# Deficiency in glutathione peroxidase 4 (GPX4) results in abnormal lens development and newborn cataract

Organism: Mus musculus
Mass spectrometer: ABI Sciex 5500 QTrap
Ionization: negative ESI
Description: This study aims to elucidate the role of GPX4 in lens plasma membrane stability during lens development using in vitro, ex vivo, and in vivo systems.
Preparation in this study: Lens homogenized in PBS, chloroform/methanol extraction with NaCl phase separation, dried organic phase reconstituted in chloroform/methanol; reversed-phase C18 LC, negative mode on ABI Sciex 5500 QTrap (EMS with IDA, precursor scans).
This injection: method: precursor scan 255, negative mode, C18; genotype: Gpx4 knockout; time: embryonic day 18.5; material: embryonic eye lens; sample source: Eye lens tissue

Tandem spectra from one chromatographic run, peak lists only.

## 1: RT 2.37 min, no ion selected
540.47 100
452.36 16
480.39 13
530.14 11
358.95 5
417.78 5
336.83 4
442.00 4
437.25 3
403.50 2
302.36 2
524.36 2

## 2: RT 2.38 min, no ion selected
540.61 100
479.98 25
452.11 25
358.71 10
340.23 9
322.43 9
438.33 6
530.82 4
444.00 3

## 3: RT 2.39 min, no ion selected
540.20 100
313.35 12
480.14 9
452.07 7
424.64 6
393.25 5
411.57 3
457.43 3
518.25 3
362.00 2
531.75 2

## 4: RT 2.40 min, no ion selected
540.42 100
452.09 19
480.02 19
445.00 10
358.69 8
352.43 5
392.43 5
386.60 3

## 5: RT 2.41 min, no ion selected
540.55 100
480.10 33
378.00 14
452.16 11
338.30 9
393.50 9
670.75 9
530.76 8
418.80 6
426.43 6
445.75 6
456.43 6
804.57 6
356.00 5
406.00 5
399.00 3

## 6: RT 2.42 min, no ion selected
540.51 100
480.17 27
425.43 7
521.75 5
396.69 5
358.68 4
388.00 4
452.32 4
334.43 4
531.00 2

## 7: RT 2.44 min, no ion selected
540.31 100
405.40 26
531.28 22
452.05 20
480.15 20
359.88 18
400.93 18
395.00 7
370.60 5
422.20 3
301.29 2
418.50 2

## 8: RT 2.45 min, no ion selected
540.39 100
480.51 20
313.80 19
339.79 19
392.50 16
531.12 12
452.24 10
374.33 8
422.80 6
404.00 5
359.00 2
524.80 2

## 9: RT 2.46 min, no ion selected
540.34 100
452.00 49
480.55 48
338.96 28
492.14 19
322.33 16
358.97 14
463.57 12
570.60 7

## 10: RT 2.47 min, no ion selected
540.39 100
452.00 34
438.40 26
359.40 20
530.50 20
480.30 18
410.00 11
302.69 9
431.18 9
323.25 5
392.00 5
553.75 5
318.00 3
524.00 3

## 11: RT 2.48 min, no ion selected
540.30 100
338.22 13
403.35 12
480.19 11
379.00 9
358.30 8
452.45 7
322.00 4
446.80 4
398.60 3

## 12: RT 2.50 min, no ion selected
540.55 100
531.94 55
300.89 35
480.41 35
452.37 31
391.77 25
381.12 18
436.89 15
493.00 14
443.25 9
508.00 9
341.40 7
424.60 7
461.40 7
334.80 5
357.71 3

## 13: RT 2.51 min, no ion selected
540.24 100
480.90 44
386.60 19
452.31 17
318.24 16
358.94 11
533.85 10
429.00 9
353.80 8
419.50 6
530.36 5
585.36 5
301.80 4
362.00 4
524.20 4

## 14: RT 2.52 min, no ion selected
540.30 100
450.12 52
480.86 38
378.00 33
398.27 22
495.00 22
362.86 15
358.25 12
651.57 12
314.50 7
339.67 6
326.00 5
532.00 5
382.71 4
393.29 4
422.50 2

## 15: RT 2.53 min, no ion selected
452.30 100
540.50 82
531.80 32
492.00 26
314.22 22
418.64 15
402.00 12
339.60 10
524.20 6
407.50 3

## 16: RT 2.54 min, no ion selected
540.26 100
358.82 37
480.35 20
340.00 14
452.55 13
446.31 12
389.00 10
511.43 9
427.24 6
398.15 4
531.50 3

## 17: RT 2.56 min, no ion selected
540.55 100
359.29 20
381.16 17
480.09 12
404.70 11
547.40 9
524.40 5
398.71 5
337.67 4
390.00 3
420.00 3
567.00 3
638.80 3
427.71 2

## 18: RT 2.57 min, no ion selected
540.36 100
358.91 14
402.25 14
480.03 7
523.00 7
447.25 5
374.75 5
387.40 4
419.38 4
452.71 4
491.78 3
531.82 3
354.33 2
510.75 2

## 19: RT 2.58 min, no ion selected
540.52 100
405.00 31
454.08 24
481.00 21
392.25 16
531.83 10
302.91 9
427.71 3

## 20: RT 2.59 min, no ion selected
540.19 100
512.73 29
531.86 27
358.96 25
496.90 25
480.15 16
398.91 13
418.75 13
430.71 10
573.00 6
437.50 3

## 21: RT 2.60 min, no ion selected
540.26 100
362.90 33
451.88 27
319.30 26
530.18 14
745.50 12
416.00 9
340.82 8
480.36 8
428.00 6
407.40 5
533.33 4
344.50 3
456.00 3

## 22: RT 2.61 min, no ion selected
540.48 100
479.12 38
341.43 20
405.20 8
420.00 8

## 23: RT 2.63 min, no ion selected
540.62 100
401.21 23
510.75 19
365.00 15
503.00 15
392.17 13
443.18 13
507.25 10
334.76 9
752.71 8
339.67 6
452.50 5
492.00 5
358.29 4

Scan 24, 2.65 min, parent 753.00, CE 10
752.84 100
548.92 80
528.99 66
568.96 57
337.02 48
504.92 48
588.96 46
732.84 46
734.89 46
632.88 41
444.96 39
468.91 39
652.89 39
712.89 38
672.91 37
530.98 36
438.92 34
456.99 34
490.94 34
508.97 33
564.90 33
359.06 31
305.02 30
416.96 30
448.95 30
692.90 30
352.97 29
484.87 26
452.95 26
480.93 26
331.00 25
410.95 25
464.95 25
500.96 25
543.05 25
688.95 25

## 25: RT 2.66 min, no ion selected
540.45 100
372.00 35
445.67 33
303.00 28
404.60 28
432.50 28
359.06 26
462.80 23
530.57 23
314.71 21
338.83 21
428.42 21
480.67 19
517.75 16
322.60 14
494.29 7

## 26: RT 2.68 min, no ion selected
540.28 100
480.24 55
612.00 34
303.15 28
406.00 26
355.15 23
399.13 23
340.43 21
323.25 17
468.75 17
452.60 15

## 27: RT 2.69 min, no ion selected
540.29 100
398.65 11
404.53 10
467.00 5
548.82 4
480.29 4
368.75 3
321.00 3
340.60 3

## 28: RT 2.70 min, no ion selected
540.09 100
403.50 28
480.56 21
322.00 11
359.12 11
317.93 9
668.00 7
510.29 6
585.20 4

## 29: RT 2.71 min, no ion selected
540.37 100
319.10 56
419.31 34
338.92 22
400.00 22
480.24 17
453.00 15
804.71 15
344.50 10
445.80 10

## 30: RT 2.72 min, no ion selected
540.40 100
403.22 47
422.40 31
452.47 24
408.60 10
465.40 10
725.40 10
320.15 9
341.20 7
358.50 7
488.20 7

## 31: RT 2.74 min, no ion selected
540.49 100
419.56 76
511.15 47
358.78 27
479.90 27
532.26 22
301.20 16
444.17 16
322.60 11
368.20 7
395.29 5
314.50 4

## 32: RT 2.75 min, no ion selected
540.57 100
480.14 27
320.79 26
453.50 17
303.18 14
368.43 14
444.15 7
342.50 6
600.50 3

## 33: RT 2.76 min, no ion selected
540.62 100
471.52 59
384.12 41
480.68 27
358.71 23
322.43 18
368.54 16

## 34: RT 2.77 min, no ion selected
540.33 100
358.83 88
480.06 71
439.88 58
397.27 33
445.00 33
487.33 33
427.11 29
343.85 21

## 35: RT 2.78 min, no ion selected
425.00 100
359.22 43
321.18 21
316.00 17
540.04 15
470.33 15
480.37 14
341.31 11
336.60 7
398.40 5
551.50 5
452.36 4
387.29 2

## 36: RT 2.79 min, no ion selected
540.21 100
480.67 93
694.00 49
333.43 47
386.69 33
341.00 28
368.00 19
302.11 16
415.36 12
320.29 7

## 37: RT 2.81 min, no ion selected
540.05 100
481.05 87
379.00 45
323.00 38
358.82 28
426.80 21
443.00 19
397.40 15
370.60 13
365.50 9
451.50 9

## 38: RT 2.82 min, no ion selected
540.27 100
398.75 90
344.50 73
319.80 59
497.20 49
532.00 37
336.00 29
367.00 29
390.00 20
370.50 17
324.50 12
427.85 12
359.50 10
418.29 7
423.71 7
480.29 7
491.29 7

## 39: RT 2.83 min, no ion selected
480.08 100
359.04 79
540.29 76
432.91 24
343.75 20
447.00 20
451.69 19
468.21 19
376.00 16
493.25 11
532.80 11
398.60 8
338.00 5

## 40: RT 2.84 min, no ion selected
540.87 100
341.00 27
379.29 27
452.84 17
358.95 14
392.60 12
320.50 7
480.11 7
300.67 5
344.45 5
388.00 4
397.00 4
596.00 4
